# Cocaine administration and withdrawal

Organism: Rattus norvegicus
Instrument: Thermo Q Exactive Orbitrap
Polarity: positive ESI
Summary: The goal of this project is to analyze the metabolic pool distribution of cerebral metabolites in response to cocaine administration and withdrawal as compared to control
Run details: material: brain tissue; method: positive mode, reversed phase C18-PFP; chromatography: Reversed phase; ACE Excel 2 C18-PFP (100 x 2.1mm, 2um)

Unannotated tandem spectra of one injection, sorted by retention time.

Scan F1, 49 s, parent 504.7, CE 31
strong (>30%): 324.8
medium (5-30%): 254.0 343.4 392.2 396.3 406.0 486.2 486.8
weak (<5%): 281.2 342.0

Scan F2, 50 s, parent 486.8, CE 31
strong (>30%): 324.7 468.8
medium (5-30%): 156.2 163.1 259.1 293.1 325.3 338.1 369.0 425.2

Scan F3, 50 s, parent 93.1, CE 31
strong (>30%): 75.2
medium (5-30%): 57.1

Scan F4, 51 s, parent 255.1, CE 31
strong (>30%): 123.2

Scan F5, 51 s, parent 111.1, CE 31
strong (>30%): 69.2 83.1 93.1
medium (5-30%): 55.2 67.2 68.2 82.1 84.2 111.2
weak (<5%): 94.3

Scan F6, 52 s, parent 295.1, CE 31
strong (>30%): 166.1
weak (<5%): 149.1

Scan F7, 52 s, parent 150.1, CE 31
strong (>30%): 123.2 131.1 132.0 133.1 150.1
medium (5-30%): 93.4 104.1 121.2 122.4 134.1

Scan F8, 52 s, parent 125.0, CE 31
strong (>30%): 97.0 106.3 107.2
medium (5-30%): 68.2 69.2 79.2 81.1 82.1 83.2 125.2

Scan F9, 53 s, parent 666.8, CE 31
strong (>30%): 263.6 325.1 355.4 445.7 513.9 532.0 550.0 568.4 577.6 647.3

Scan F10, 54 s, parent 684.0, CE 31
strong (>30%): 324.9 486.3 487.0 648.6 666.7
medium (5-30%): 429.0 555.3 563.1 582.4 666.0

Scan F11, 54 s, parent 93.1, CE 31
strong (>30%): 75.2
medium (5-30%): 57.1

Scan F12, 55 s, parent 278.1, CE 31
strong (>30%): 260.1
